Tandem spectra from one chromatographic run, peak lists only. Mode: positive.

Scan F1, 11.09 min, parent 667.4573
peak_list:
  351.2271: 31
  380.2396: 49
  409.2778: 43
  447.2889: 28
  481.2372: 26
  505.3376: 45
  525.8608: 29
  562.3694: 27
  563.3740: 47
  621.4147: 48
  667.4573: 999

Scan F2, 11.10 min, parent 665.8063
peak_list:
  157.1021: 364
  161.0796: 349
  175.1347: 457
  389.2540: 631
  409.2669: 360
  409.7682: 293
  438.2930: 687
  447.2900: 999
  467.3160: 475
  467.8109: 342
  495.3287: 282
  496.3334: 513
  505.3388: 487
  563.3806: 557
  621.4211: 405
  663.4726: 420

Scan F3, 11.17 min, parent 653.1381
peak_list:
  108.0877: 88
  115.0758: 102
  117.0919: 128
  137.1043: 52
  157.1239: 52
  175.1342: 64
  233.1750: 74
  337.0385: 42
  337.1061: 999
  338.1077: 192
  389.2493: 72
  447.2948: 48
  563.3705: 57

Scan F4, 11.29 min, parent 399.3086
peak_list:
  115.9646: 106
  116.9720: 73
  117.9608: 72
  352.6798: 219
  397.2967: 51
  399.3114: 999

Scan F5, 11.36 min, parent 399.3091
peak_list:
  115.9632: 134
  116.9729: 83
  117.9604: 88
  133.9759: 116
  352.6863: 123
  399.3121: 999

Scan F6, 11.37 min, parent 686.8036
peak_list:
  186.1257: 38
  337.1105: 46
  371.2450: 35
  380.2476: 45
  389.2591: 29
  409.2739: 43
  438.2854: 63
  438.7959: 31
  447.2922: 55
  496.3322: 80
  505.3378: 52
  554.3806: 43
  563.3785: 53
  621.4233: 50
  679.4634: 56
  686.8051: 999

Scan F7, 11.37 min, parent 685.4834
peak_list:
  87.0450: 427
  117.0944: 489
  157.1062: 489
  186.1249: 608
  337.1072: 664
  380.2484: 407
  389.2499: 876
  409.2694: 880
  438.2888: 999
  438.7922: 448
  447.2960: 958
  467.3089: 737
  496.3277: 808
  505.3372: 685
  563.3823: 566
  621.4232: 669
  622.4344: 391

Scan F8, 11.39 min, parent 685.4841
peak_list:
  157.1059: 464
  186.1263: 444
  337.1038: 402
  380.2583: 522
  380.7491: 363
  389.2497: 422
  409.2689: 525
  438.2871: 785
  438.7915: 350
  447.2930: 999
  467.3090: 370
  467.8197: 386
  496.3316: 506
  505.3391: 957
  563.3754: 678
  621.4178: 477
  670.9454: 305
  679.4634: 840

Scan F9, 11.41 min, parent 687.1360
peak_list:
  117.0913: 37
  157.1032: 32
  175.1337: 32
  380.2545: 62
  389.2555: 44
  409.2707: 60
  438.2905: 94
  447.2935: 55
  467.3063: 50
  467.8159: 29
  496.3345: 53
  496.8301: 35
  505.3406: 49
  563.3788: 35
  621.4243: 46
  679.4608: 44
  680.4739: 27
  687.1389: 999

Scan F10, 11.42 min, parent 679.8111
peak_list:
  337.1068: 567
  338.1075: 81
  365.1371: 999
  366.1417: 281
  380.2473: 83
  380.7488: 100
  389.2532: 96
  409.2665: 101
  409.7729: 66
  438.2917: 93
  447.2982: 105
  467.3112: 68
  496.3361: 69
  505.3365: 59
  525.3515: 113
  563.3884: 90
  621.4207: 77
  677.3989: 82

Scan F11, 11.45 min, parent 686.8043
peak_list:
  117.0926: 33
  313.2056: 30
  380.2534: 79
  389.2486: 41
  409.2703: 66
  438.2924: 46
  438.7880: 35
  447.2937: 63
  467.3113: 38
  496.3346: 39
  496.8306: 34
  505.3426: 44
  525.3474: 30
  563.3823: 47
  621.4172: 48
  622.4397: 34
  679.4652: 44
  686.8045: 999

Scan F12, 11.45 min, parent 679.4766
peak_list:
  117.0918: 100
  337.1069: 574
  338.1060: 87
  351.2207: 85
  365.1378: 999
  366.1416: 252
  380.2482: 157
  389.2549: 102
  409.2683: 131
  438.2954: 130
  447.3003: 109
  467.3115: 222
  467.8093: 86
  496.3293: 121
  496.8318: 127
  505.3336: 140
  525.3469: 90
  677.4150: 161

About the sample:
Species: Homo sapiens
Mass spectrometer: maXis
Preparation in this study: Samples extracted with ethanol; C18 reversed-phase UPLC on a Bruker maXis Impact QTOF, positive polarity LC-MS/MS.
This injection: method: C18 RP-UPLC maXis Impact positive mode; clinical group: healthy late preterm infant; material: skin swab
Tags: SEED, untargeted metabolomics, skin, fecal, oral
